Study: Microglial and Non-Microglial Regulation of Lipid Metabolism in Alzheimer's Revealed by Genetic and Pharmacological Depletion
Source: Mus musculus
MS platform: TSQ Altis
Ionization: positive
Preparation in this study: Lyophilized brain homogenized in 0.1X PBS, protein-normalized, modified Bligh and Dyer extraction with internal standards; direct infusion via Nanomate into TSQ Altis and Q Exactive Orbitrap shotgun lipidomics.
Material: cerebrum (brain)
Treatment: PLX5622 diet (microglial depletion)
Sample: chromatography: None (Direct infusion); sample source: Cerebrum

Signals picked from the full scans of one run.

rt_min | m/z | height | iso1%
9.67 | 952.7 | 2.5e5 | -
9.67 | 660.5 | 2.4e5 | -
9.67 | 997.0 | 2.4e5 | -
9.67 | 611.0 | 2.2e5 | -
9.67 | 584.3 | 1.8e5 | -
9.70 | 973.8 | 2.2e5 | -
9.70 | 558.0 | 2.1e5 | -
9.70 | 396.2 | 2.1e5 | -
9.72 | 928.8 | 2.5e5 | -
9.72 | 542.2 | 2.5e5 | -
9.72 | 947.6 | 2.4e5 | -
9.72 | 557.1 | 2.3e5 | -
9.72 | 967.8 | 2.2e5 | -
9.72 | 590.3 | 2.1e5 | -
9.72 | 406.2 | 1.9e5 | -
9.72 | 468.2 | 1.7e5 | -
9.74 | 959.6 | 2.5e5 | -
9.74 | 678.3 | 2.5e5 | -
9.74 | 934.3 | 2.3e5 | -
9.74 | 476.3 | 1.8e5 | -
9.76 | 454.2 | 2.5e5 | -
9.76 | 969.2 | 2.5e5 | -
9.76 | 662.5 | 2.5e5 | -
9.76 | 891.3 | 2.2e5 | -
9.78 | 964.5 | 2.5e5 | -
9.78 | 950.4 | 2.5e5 | -
9.78 | 935.8 | 2.4e5 | -
9.78 | 875.2 | 2.4e5 | -
9.78 | 977.6 | 2.4e5 | -
9.78 | 585.2 | 2.2e5 | -
9.80 | 955.7 | 2.4e5 | -
9.80 | 887.4 | 2.1e5 | -
9.83 | 931.5 | 2.4e5 | -
9.83 | 472.2 | 2.4e5 | -
9.83 | 392.2 | 2.3e5 | -
9.83 | 448.2 | 2.2e5 | -
9.83 | 356.2 | 1.7e5 | -
9.85 | 514.1 | 2.1e5 | -
9.85 | 460.2 | 2.1e5 | -
9.87 | 401.2 | 2.5e5 | -
9.87 | 489.2 | 2.5e5 | -
9.87 | 952.3 | 2.4e5 | -
9.87 | 358.2 | 1.9e5 | -
9.89 | 582.2 | 1.9e5 | -
9.91 | 643.6 | 2.3e5 | -
9.91 | 424.2 | 2.3e5 | -
9.91 | 494.3 | 2.0e5 | -
9.91 | 418.2 | 1.9e5 | -
9.93 | 993.7 | 2.5e5 | -
9.93 | 656.4 | 2.5e5 | -
9.93 | 616.4 | 2.4e5 | -
9.93 | 941.4 | 2.2e5 | -
9.96 | 944.7 | 2.5e5 | -
9.96 | 664.9 | 2.2e5 | -
9.96 | 455.1 | 2.1e5 | -
9.98 | 618.6 | 2.5e5 | -
9.98 | 935.5 | 2.4e5 | -
9.98 | 404.2 | 2.1e5 | -
9.98 | 883.1 | 2.0e5 | -
10.00 | 934.4 | 2.5e5 | -
10.00 | 991.1 | 2.4e5 | -
10.00 | 880.2 | 2.4e5 | -
10.00 | 666.3 | 2.1e5 | -
10.00 | 374.1 | 2.0e5 | -
10.00 | 984.0 | 2.0e5 | -
10.02 | 968.9 | 2.2e5 | -
10.02 | 568.3 | 2.2e5 | -
10.02 | 555.4 | 2.2e5 | -
12.03 | 661.0 | 2.5e5 | -
12.03 | 908.7 | 2.4e5 | -
12.04 | 947.6 | 2.5e5 | -
12.04 | 996.7 | 2.4e5 | -
12.04 | 714.2 | 2.2e5 | -
12.04 | 981.2 | 2.1e5 | -
12.06 | 942.0 | 2.5e5 | -
12.06 | 933.5 | 2.4e5 | -
12.06 | 966.3 | 2.2e5 | -
12.06 | 545.0 | 2.1e5 | -
12.08 | 578.4 | 2.0e5 | -
12.09 | 664.3 | 2.5e5 | -
12.09 | 967.8 | 2.4e5 | -
12.09 | 944.9 | 2.2e5 | -
12.09 | 643.2 | 2.1e5 | -
12.09 | 953.1 | 1.8e5 | -
12.09 | 540.3 | 1.7e5 | -
12.13 | 988.4 | 2.5e5 | -
12.13 | 931.8 | 2.5e5 | -
12.13 | 936.7 | 2.5e5 | -
12.13 | 994.9 | 2.4e5 | -
12.13 | 986.6 | 2.4e5 | -
12.13 | 601.8 | 2.3e5 | -
12.13 | 566.6 | 2.3e5 | -
12.13 | 875.2 | 2.1e5 | -
12.14 | 871.0 | 2.4e5 | -
12.14 | 925.6 | 2.4e5 | -
12.14 | 905.2 | 2.3e5 | -
12.14 | 650.7 | 2.3e5 | -
12.14 | 513.0 | 2.2e5 | -
12.14 | 976.3 | 2.2e5 | -
12.14 | 642.4 | 2.1e5 | -
